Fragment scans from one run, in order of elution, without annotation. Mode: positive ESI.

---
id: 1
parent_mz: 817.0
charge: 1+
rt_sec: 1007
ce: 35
mz: [241.9, 343.9, 345.9, 347.9, 437.9, 438.9, 439.9, 440.9, 441.9, 442.8, 457.5, 531.7, 531.9, 533.8]
height: [7, 10, 13, 6, 38, 9, 100, 18, 46, 5, 8, 5, 5, 13]

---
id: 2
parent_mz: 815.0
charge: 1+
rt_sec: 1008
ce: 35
mz: [242.0, 243.9, 343.9, 345.9, 437.9, 438.9, 439.9, 440.9, 441.9, 531.9, 533.6, 533.9, 618.9, 619.2]
height: [7, 5, 19, 12, 87, 17, 100, 9, 17, 8, 4, 17, 7, 4]

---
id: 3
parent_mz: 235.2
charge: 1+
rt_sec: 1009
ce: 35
mz: [85.9, 86.9]
height: [100, 5]

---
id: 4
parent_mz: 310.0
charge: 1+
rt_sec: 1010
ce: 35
mz: [176.9, 201.9, 203.9, 207.9, 209.0, 244.0, 245.0, 246.0, 246.9, 267.9, 268.9, 281.0, 281.9, 282.9]
height: [9, 13, 27, 7, 7, 30, 22, 63, 15, 62, 7, 12, 100, 12]

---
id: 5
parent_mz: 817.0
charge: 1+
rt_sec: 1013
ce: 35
mz: [241.9, 244.0, 343.9, 345.9, 347.9, 437.9, 438.9, 439.9, 440.8, 441.9, 457.6, 531.9, 533.8, 619.0]
height: [8, 8, 13, 20, 9, 41, 10, 100, 16, 45, 8, 8, 11, 6]

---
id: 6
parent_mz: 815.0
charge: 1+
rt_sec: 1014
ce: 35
mz: [241.9, 343.7, 343.9, 345.9, 437.8, 438.9, 439.9, 440.8, 441.9, 457.4, 457.6, 531.9, 533.8, 534.0]
height: [11, 12, 14, 21, 90, 12, 100, 12, 24, 9, 8, 11, 16, 13]

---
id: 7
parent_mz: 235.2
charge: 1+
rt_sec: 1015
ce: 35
mz: [86.0, 87.0]
height: [100, 6]

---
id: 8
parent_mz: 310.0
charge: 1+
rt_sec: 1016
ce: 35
mz: [175.0, 201.9, 203.9, 209.0, 210.0, 244.0, 245.0, 246.0, 247.0, 266.8, 267.9, 280.9, 281.9, 282.9]
height: [6, 15, 19, 11, 6, 28, 23, 75, 18, 6, 46, 13, 100, 9]

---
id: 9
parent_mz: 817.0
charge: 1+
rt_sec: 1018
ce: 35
mz: [241.9, 242.1, 343.9, 345.9, 347.8, 437.7, 438.0, 439.0, 439.9, 440.9, 441.9, 443.9, 457.4, 533.9]
height: [8, 7, 14, 15, 7, 29, 32, 8, 100, 16, 36, 7, 11, 13]

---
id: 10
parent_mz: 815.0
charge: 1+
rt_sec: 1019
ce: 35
mz: [242.0, 343.9, 345.9, 437.9, 438.9, 439.9, 440.9, 441.9, 455.3, 455.5, 457.1, 531.9, 533.9, 619.1]
height: [11, 18, 14, 89, 19, 100, 14, 27, 5, 8, 5, 16, 10, 6]

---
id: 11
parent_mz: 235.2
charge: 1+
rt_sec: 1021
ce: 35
mz: [85.9, 86.9]
height: [100, 4]

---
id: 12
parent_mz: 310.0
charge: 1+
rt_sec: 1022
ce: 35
mz: [176.9, 201.9, 202.9, 203.9, 209.0, 243.9, 245.0, 246.0, 247.0, 267.8, 268.8, 281.0, 281.9, 283.0]
height: [12, 11, 7, 24, 10, 34, 26, 63, 17, 73, 9, 14, 100, 13]

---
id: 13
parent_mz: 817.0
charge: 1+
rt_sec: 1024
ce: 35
mz: [241.9, 343.6, 343.9, 345.9, 347.8, 437.8, 439.9, 440.9, 441.9, 443.7, 533.9, 534.8, 535.9, 618.9]
height: [11, 8, 9, 27, 11, 52, 100, 15, 51, 7, 24, 6, 7, 7]

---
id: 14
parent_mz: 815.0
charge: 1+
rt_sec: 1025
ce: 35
mz: [241.9, 242.1, 344.0, 345.9, 347.8, 437.9, 438.9, 439.9, 440.9, 441.9, 455.6, 531.7, 531.9, 533.9]
height: [9, 9, 22, 16, 8, 88, 18, 100, 15, 26, 9, 10, 10, 16]

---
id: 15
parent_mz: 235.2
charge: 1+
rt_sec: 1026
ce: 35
mz: [85.9, 86.9]
height: [100, 6]

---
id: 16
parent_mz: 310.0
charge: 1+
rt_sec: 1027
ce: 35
mz: [176.9, 201.9, 203.9, 244.0, 244.9, 245.1, 246.0, 247.0, 266.9, 267.9, 268.9, 280.9, 281.9, 282.9]
height: [11, 11, 29, 38, 17, 18, 75, 14, 9, 66, 8, 13, 100, 12]

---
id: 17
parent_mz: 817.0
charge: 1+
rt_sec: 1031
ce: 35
mz: [242.0, 343.9, 345.9, 347.8, 437.9, 438.7, 438.9, 439.9, 440.9, 441.9, 533.7, 533.9, 535.9, 619.0]
height: [5, 10, 14, 9, 37, 9, 8, 100, 21, 37, 12, 17, 6, 6]

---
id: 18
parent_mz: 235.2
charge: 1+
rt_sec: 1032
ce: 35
mz: [85.9, 87.0]
height: [100, 6]

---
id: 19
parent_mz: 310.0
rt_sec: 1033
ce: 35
mz: [176.9, 201.9, 203.9, 208.0, 243.9, 244.7, 245.0, 246.0, 246.9, 267.8, 268.8, 280.9, 281.9, 282.9]
height: [10, 15, 25, 10, 33, 18, 20, 68, 19, 60, 9, 26, 100, 12]

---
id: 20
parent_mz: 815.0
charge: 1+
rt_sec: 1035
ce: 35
mz: [242.0, 343.8, 345.9, 437.9, 438.9, 439.8, 440.8, 441.9, 457.6, 531.8, 532.2, 533.7, 533.9, 618.8]
height: [8, 16, 23, 75, 9, 100, 11, 29, 7, 11, 7, 10, 17, 7]

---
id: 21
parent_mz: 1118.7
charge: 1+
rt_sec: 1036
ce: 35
mz: [631.0, 891.9, 957.8, 985.7, 1025.8, 1043.7, 1051.4, 1080.2, 1085.3, 1087.3, 1098.6, 1100.9, 1101.4, 1101.7]
height: [17, 23, 16, 10, 8, 16, 13, 18, 7, 12, 15, 12, 100, 41]

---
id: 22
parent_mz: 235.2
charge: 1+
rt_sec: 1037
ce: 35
mz: [86.0, 86.9]
height: [100, 7]

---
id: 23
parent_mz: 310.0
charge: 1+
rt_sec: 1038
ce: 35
mz: [176.9, 201.9, 203.9, 207.9, 209.0, 243.9, 245.0, 245.9, 246.9, 267.8, 268.8, 280.9, 281.9, 282.9]
height: [7, 9, 20, 7, 12, 26, 23, 67, 17, 56, 8, 10, 100, 12]

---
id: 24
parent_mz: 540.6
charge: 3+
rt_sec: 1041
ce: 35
mz: [491.1, 491.6, 497.7, 498.1, 509.4, 509.7, 510.0, 525.6, 526.1, 679.6, 680.3, 736.3, 736.8, 737.2]
height: [16, 8, 6, 4, 10, 6, 5, 10, 5, 7, 5, 100, 80, 44]

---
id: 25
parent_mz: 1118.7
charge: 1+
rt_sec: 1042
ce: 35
mz: [621.9, 810.1, 1000.2, 1004.9, 1015.3, 1019.4, 1035.9, 1043.4, 1043.9, 1080.3, 1092.1, 1098.0, 1101.0, 1101.3]
height: [16, 18, 19, 20, 16, 15, 20, 32, 16, 22, 19, 28, 47, 100]

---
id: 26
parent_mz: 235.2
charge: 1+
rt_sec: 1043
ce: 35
mz: [85.9, 87.0]
height: [100, 5]

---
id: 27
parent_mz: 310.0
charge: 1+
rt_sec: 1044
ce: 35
mz: [176.9, 201.9, 203.9, 208.0, 244.0, 244.9, 246.0, 247.0, 266.9, 267.9, 268.7, 281.0, 281.9, 282.8]
height: [9, 12, 19, 6, 27, 17, 62, 17, 8, 46, 6, 12, 100, 10]

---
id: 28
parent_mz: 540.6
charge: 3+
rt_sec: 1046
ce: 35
mz: [491.1, 491.5, 497.7, 509.2, 509.5, 509.9, 525.4, 525.8, 582.6, 679.8, 736.3, 736.7, 737.3, 737.8]
height: [13, 10, 5, 9, 10, 8, 8, 7, 6, 5, 100, 95, 28, 8]

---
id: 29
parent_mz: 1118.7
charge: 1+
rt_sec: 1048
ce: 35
mz: [981.5, 984.8, 1003.3, 1003.8, 1013.6, 1021.6, 1023.7, 1060.4, 1071.5, 1072.7, 1082.0, 1100.6, 1101.2, 1101.4]
height: [14, 31, 12, 11, 12, 23, 40, 16, 18, 21, 12, 16, 100, 97]

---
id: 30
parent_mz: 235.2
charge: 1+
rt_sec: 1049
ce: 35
mz: [86.0, 87.0]
height: [100, 6]

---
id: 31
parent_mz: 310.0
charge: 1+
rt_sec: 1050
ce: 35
mz: [176.9, 201.9, 204.0, 209.0, 243.9, 245.0, 246.0, 246.9, 266.8, 267.8, 268.9, 281.0, 281.9, 282.9]
height: [9, 13, 24, 8, 25, 16, 70, 16, 7, 60, 8, 12, 100, 11]

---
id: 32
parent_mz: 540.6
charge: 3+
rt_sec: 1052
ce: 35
mz: [491.1, 491.4, 491.7, 498.1, 509.4, 509.8, 525.4, 525.8, 526.1, 679.7, 680.4, 736.5, 737.3, 737.7]
height: [12, 10, 7, 3, 11, 11, 9, 5, 6, 4, 4, 100, 26, 6]

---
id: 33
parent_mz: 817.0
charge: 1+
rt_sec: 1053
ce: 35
mz: [242.0, 343.9, 345.8, 347.9, 437.9, 438.9, 439.9, 440.9, 441.9, 443.9, 457.6, 533.7, 533.9, 535.8]
height: [12, 13, 21, 8, 33, 7, 100, 20, 43, 7, 6, 11, 10, 6]

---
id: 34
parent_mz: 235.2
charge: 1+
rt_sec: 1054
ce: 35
mz: [86.0, 87.0]
height: [100, 5]

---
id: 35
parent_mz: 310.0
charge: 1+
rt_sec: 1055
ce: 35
mz: [176.9, 201.9, 203.9, 209.0, 244.0, 245.0, 246.0, 246.9, 266.9, 267.8, 268.8, 280.9, 281.9, 283.0]
height: [9, 17, 31, 12, 28, 22, 74, 17, 10, 65, 9, 12, 100, 13]

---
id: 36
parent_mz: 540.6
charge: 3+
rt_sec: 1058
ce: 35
mz: [491.1, 491.3, 491.8, 497.6, 498.1, 509.4, 509.8, 525.3, 525.7, 526.0, 736.3, 736.7, 737.3, 737.8]
height: [17, 17, 5, 5, 4, 8, 9, 6, 7, 4, 100, 78, 24, 8]

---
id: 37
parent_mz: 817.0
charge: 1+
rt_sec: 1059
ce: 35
mz: [241.9, 343.9, 345.9, 347.9, 437.9, 438.9, 439.9, 440.9, 441.8, 457.5, 531.8, 533.9, 535.8, 619.0]
height: [7, 11, 14, 8, 31, 11, 100, 23, 54, 10, 9, 15, 7, 7]

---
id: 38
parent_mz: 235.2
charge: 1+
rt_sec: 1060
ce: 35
mz: [85.9, 86.9]
height: [100, 6]

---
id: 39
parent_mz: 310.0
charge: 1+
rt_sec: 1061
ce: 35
mz: [176.9, 201.9, 203.9, 209.0, 244.0, 245.0, 246.0, 246.9, 266.8, 267.8, 268.8, 280.9, 281.9, 282.9]
height: [8, 11, 21, 9, 28, 22, 58, 14, 7, 62, 6, 11, 100, 7]

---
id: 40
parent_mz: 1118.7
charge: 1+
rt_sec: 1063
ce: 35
mz: [884.0, 890.2, 912.6, 914.1, 937.1, 949.1, 1027.8, 1043.5, 1050.4, 1061.6, 1098.7, 1100.5, 1101.4, 1102.9]
height: [8, 8, 11, 9, 11, 12, 17, 11, 13, 17, 8, 12, 100, 25]

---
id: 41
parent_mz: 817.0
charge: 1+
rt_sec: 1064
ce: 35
mz: [242.0, 343.9, 345.7, 346.0, 347.8, 437.8, 438.0, 438.9, 439.9, 441.0, 441.9, 457.5, 533.9, 536.0]
height: [10, 11, 13, 13, 7, 34, 39, 7, 100, 21, 68, 8, 16, 7]

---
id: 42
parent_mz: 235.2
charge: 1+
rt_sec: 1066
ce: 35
mz: [85.9, 86.9]
height: [100, 7]

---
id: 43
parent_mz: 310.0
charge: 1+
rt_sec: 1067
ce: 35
mz: [175.0, 201.9, 203.9, 209.0, 243.9, 245.0, 245.9, 246.9, 266.8, 267.8, 268.9, 280.9, 282.0, 282.9]
height: [8, 9, 21, 11, 32, 25, 69, 16, 8, 73, 11, 13, 100, 13]

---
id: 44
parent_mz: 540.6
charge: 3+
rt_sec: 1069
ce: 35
mz: [481.9, 491.3, 491.9, 497.5, 498.2, 509.7, 525.4, 526.0, 582.7, 679.9, 680.3, 736.3, 736.8, 737.3]
height: [4, 16, 4, 5, 5, 15, 7, 4, 5, 5, 4, 100, 91, 27]

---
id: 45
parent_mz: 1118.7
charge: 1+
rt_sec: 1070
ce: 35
mz: [387.1, 739.8, 807.7, 890.4, 987.2, 1001.7, 1037.8, 1039.0, 1051.1, 1071.3, 1083.3, 1099.0, 1100.9, 1101.4]
height: [9, 8, 9, 29, 9, 9, 12, 14, 18, 20, 10, 22, 16, 100]

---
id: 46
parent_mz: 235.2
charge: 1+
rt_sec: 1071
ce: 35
mz: [85.9, 87.0]
height: [100, 7]

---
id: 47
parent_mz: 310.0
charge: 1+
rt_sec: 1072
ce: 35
mz: [176.8, 201.9, 204.0, 209.0, 244.0, 245.0, 246.0, 246.9, 266.8, 267.9, 268.9, 281.0, 282.0, 282.9]
height: [7, 10, 26, 9, 25, 19, 58, 17, 7, 58, 9, 10, 100, 12]

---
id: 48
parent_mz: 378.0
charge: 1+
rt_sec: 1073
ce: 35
mz: [307.7, 308.0, 309.0, 309.8, 310.9]
height: [3, 3, 13, 100, 13]

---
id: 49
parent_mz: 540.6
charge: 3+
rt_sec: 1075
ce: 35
mz: [491.1, 491.6, 491.9, 497.7, 509.5, 509.9, 510.2, 525.4, 525.7, 679.8, 736.2, 736.8, 737.2, 737.8]
height: [16, 9, 5, 6, 8, 20, 4, 9, 7, 4, 100, 93, 40, 7]

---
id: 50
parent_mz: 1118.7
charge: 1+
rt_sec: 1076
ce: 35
mz: [613.9, 633.5, 664.8, 707.2, 728.5, 795.9, 889.1, 948.4, 965.5, 1043.3, 1052.1, 1082.7, 1101.0, 1101.3]
height: [14, 7, 9, 8, 16, 14, 7, 22, 8, 11, 11, 15, 14, 100]

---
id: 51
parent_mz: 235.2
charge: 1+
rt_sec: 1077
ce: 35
mz: [86.0, 87.0]
height: [100, 7]

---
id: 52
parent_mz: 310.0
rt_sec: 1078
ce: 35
mz: [201.9, 203.9, 208.0, 209.0, 244.0, 245.0, 246.0, 247.0, 266.8, 267.8, 268.9, 281.0, 281.9, 282.9]
height: [12, 21, 9, 11, 38, 24, 57, 19, 9, 71, 10, 12, 100, 14]

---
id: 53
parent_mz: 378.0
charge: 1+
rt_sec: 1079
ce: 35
mz: [307.9, 309.0, 309.9, 310.9]
height: [4, 13, 100, 10]

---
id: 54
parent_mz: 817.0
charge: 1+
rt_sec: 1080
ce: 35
mz: [242.0, 244.0, 343.9, 345.8, 347.9, 437.9, 439.0, 439.8, 440.8, 441.8, 531.9, 533.9, 534.8, 619.0]
height: [10, 6, 11, 23, 10, 46, 7, 100, 16, 42, 7, 14, 5, 5]

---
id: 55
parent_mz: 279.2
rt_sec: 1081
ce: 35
mz: [162.9, 180.0, 237.0, 262.0, 263.0]
height: [5, 9, 3, 100, 11]

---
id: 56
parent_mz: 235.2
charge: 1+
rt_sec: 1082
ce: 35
mz: [86.0, 87.0]
height: [100, 6]

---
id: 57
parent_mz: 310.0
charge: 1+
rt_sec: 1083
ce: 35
mz: [176.9, 201.9, 203.9, 208.0, 209.0, 244.0, 245.0, 245.9, 246.9, 266.8, 267.9, 280.8, 281.9, 282.9]
height: [9, 13, 24, 10, 10, 40, 19, 69, 17, 8, 77, 16, 100, 11]

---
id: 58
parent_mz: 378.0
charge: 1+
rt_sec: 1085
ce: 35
mz: [307.9, 308.9, 309.9, 310.9]
height: [3, 15, 100, 14]

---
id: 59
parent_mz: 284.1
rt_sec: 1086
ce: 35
mz: [165.9, 181.8, 184.7, 184.9, 201.5, 202.0, 233.0, 233.5, 234.1, 239.8, 244.0, 265.0, 266.9, 267.1]
height: [36, 33, 100, 51, 38, 26, 37, 50, 43, 80, 30, 52, 48, 33]

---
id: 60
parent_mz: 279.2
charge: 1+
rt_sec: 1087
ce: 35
mz: [162.8, 180.0, 236.9, 262.1, 263.1]
height: [3, 8, 3, 100, 6]

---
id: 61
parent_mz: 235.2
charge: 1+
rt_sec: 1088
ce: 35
mz: [85.9, 86.9]
height: [100, 5]

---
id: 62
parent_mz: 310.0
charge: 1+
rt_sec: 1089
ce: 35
mz: [176.7, 176.9, 201.9, 203.9, 208.9, 244.0, 244.9, 246.0, 246.9, 267.8, 268.8, 281.0, 281.9, 282.9]
height: [9, 9, 14, 21, 11, 29, 19, 62, 14, 65, 8, 15, 100, 15]

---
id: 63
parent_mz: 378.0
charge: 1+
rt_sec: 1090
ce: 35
mz: [307.9, 308.9, 309.9, 310.9]
height: [3, 12, 100, 12]

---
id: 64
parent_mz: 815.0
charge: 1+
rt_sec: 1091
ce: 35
mz: [241.8, 242.0, 343.9, 345.7, 346.0, 437.9, 438.8, 439.8, 440.9, 441.9, 455.3, 531.8, 533.9, 617.0]
height: [10, 8, 10, 8, 11, 91, 13, 100, 11, 23, 6, 13, 15, 7]

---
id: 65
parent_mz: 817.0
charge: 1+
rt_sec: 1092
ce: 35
mz: [242.0, 244.0, 343.8, 345.8, 347.9, 437.8, 438.7, 438.9, 439.9, 440.8, 441.9, 457.6, 533.9, 535.8]
height: [12, 5, 9, 18, 6, 48, 7, 6, 100, 14, 40, 6, 11, 7]

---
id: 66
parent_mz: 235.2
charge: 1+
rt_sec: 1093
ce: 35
mz: [86.0, 87.0]
height: [100, 6]

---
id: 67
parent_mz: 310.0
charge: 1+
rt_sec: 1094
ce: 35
mz: [148.9, 176.9, 184.9, 201.9, 203.9, 209.1, 244.0, 245.0, 246.0, 246.9, 267.9, 280.9, 281.9, 282.9]
height: [40, 7, 43, 11, 20, 9, 31, 23, 72, 14, 63, 9, 100, 14]

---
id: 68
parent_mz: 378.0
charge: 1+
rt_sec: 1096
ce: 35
mz: [307.9, 308.9, 309.9, 310.9]
height: [4, 15, 100, 12]

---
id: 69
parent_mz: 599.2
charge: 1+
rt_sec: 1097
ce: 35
mz: [311.0]
height: [100]

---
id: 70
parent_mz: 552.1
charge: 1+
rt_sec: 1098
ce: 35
mz: [231.0, 305.9, 306.1, 316.9, 324.0, 324.3, 333.9, 334.9, 421.5, 421.8, 422.9, 423.9, 424.1, 534.1]
height: [6, 12, 9, 5, 5, 5, 100, 15, 8, 4, 80, 10, 9, 13]

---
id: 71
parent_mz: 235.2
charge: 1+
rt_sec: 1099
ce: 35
mz: [86.0, 87.0]
height: [100, 5]

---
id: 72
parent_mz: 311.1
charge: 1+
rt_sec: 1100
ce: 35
mz: [148.9, 176.9, 185.0, 201.9, 203.9, 244.0, 246.0, 246.9, 247.8, 267.8, 269.8, 281.9, 283.0, 283.9]
height: [71, 11, 63, 14, 29, 30, 100, 29, 12, 76, 25, 94, 13, 36]

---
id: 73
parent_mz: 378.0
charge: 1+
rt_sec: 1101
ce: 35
mz: [307.8, 308.9, 309.9, 310.9]
height: [4, 13, 100, 12]

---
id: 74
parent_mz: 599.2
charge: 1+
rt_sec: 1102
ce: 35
mz: [311.0, 312.0]
height: [100, 2]

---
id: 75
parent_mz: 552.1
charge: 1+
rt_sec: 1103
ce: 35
mz: [231.0, 306.0, 306.9, 317.0, 324.2, 334.0, 335.0, 423.0, 424.0, 534.1, 535.0, 542.2]
height: [6, 9, 2, 4, 3, 100, 15, 76, 13, 11, 4, 2]

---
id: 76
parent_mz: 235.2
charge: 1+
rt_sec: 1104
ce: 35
mz: [85.9, 86.9]
height: [100, 6]

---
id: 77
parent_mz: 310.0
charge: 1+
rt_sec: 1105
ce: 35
mz: [149.0, 185.0, 201.9, 203.9, 209.0, 244.0, 245.0, 246.0, 246.9, 266.9, 267.9, 281.0, 282.0, 282.9]
height: [24, 27, 12, 21, 10, 25, 23, 58, 15, 8, 52, 10, 100, 12]

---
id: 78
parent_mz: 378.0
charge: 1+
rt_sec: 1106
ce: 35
mz: [307.9, 309.0, 309.9, 310.9]
height: [3, 14, 100, 11]

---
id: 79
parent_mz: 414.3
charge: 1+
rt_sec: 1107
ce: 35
mz: [166.0, 173.0, 249.0, 250.0, 301.1, 373.8, 383.7, 395.8, 405.0]
height: [32, 8, 100, 7, 4, 3, 2, 2, 2]

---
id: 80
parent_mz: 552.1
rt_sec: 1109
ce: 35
mz: [231.1, 306.0, 316.8, 317.0, 324.1, 333.9, 334.9, 423.0, 423.9, 424.1, 532.4, 533.6, 534.0, 534.2]
height: [7, 13, 4, 4, 6, 100, 11, 78, 10, 11, 3, 7, 13, 9]

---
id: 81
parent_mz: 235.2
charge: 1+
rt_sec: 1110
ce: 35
mz: [85.9, 87.0]
height: [100, 7]

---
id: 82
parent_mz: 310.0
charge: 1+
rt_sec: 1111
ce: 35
mz: [176.8, 201.9, 203.9, 208.0, 208.9, 244.0, 245.0, 246.0, 246.9, 266.9, 267.9, 280.9, 281.9, 282.9]
height: [7, 13, 16, 7, 8, 33, 18, 61, 16, 9, 51, 10, 100, 13]

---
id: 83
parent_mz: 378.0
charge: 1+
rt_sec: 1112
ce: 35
mz: [307.9, 308.9, 309.9, 310.9]
height: [4, 13, 100, 12]

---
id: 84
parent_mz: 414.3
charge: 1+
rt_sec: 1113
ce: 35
mz: [120.0, 166.0, 173.0, 249.0, 249.9, 283.5, 301.0, 332.1, 369.0, 373.7, 394.7, 396.1, 397.0, 404.3]
height: [3, 40, 8, 100, 6, 2, 3, 2, 3, 2, 3, 5, 2, 3]

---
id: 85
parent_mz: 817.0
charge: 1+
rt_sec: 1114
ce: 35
mz: [242.0, 344.0, 345.9, 347.9, 437.9, 438.7, 438.9, 439.9, 441.0, 441.9, 457.4, 531.9, 533.8, 618.9]
height: [10, 11, 22, 7, 55, 8, 7, 100, 13, 47, 9, 7, 15, 9]

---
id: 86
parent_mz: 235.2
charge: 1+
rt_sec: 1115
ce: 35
mz: [86.0, 87.0]
height: [100, 8]

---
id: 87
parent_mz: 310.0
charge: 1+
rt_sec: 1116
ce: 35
mz: [176.9, 201.9, 203.9, 208.0, 209.0, 243.9, 245.0, 246.0, 246.9, 266.8, 267.8, 281.0, 281.9, 282.9]
height: [10, 13, 22, 10, 10, 33, 21, 67, 17, 10, 59, 13, 100, 15]

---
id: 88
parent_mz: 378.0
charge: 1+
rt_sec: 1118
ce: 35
mz: [307.9, 308.9, 309.9, 310.9]
height: [4, 15, 100, 11]

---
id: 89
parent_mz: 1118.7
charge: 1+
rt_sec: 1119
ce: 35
mz: [573.9, 736.3, 769.7, 842.1, 874.4, 874.8, 939.7, 988.9, 993.7, 1054.5, 1070.5, 1100.8, 1101.2, 1101.6]
height: [35, 12, 13, 13, 16, 17, 15, 15, 24, 16, 14, 28, 83, 100]

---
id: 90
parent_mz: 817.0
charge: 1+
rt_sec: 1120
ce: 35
mz: [241.9, 343.9, 345.9, 347.9, 437.9, 438.9, 439.9, 440.8, 441.9, 443.9, 533.9, 534.1, 536.0, 618.9]
height: [6, 7, 16, 5, 34, 8, 100, 13, 41, 6, 6, 6, 6, 5]

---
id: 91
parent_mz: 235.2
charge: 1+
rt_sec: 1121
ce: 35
mz: [85.9, 86.9]
height: [100, 5]

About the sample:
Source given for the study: Lotus japonicus
MS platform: LTQ-FT (Thermo Fisher Scientific)
Sample: organism: Lotus japonicus; ecotype: MG-20; tissue: leaf
Dataset: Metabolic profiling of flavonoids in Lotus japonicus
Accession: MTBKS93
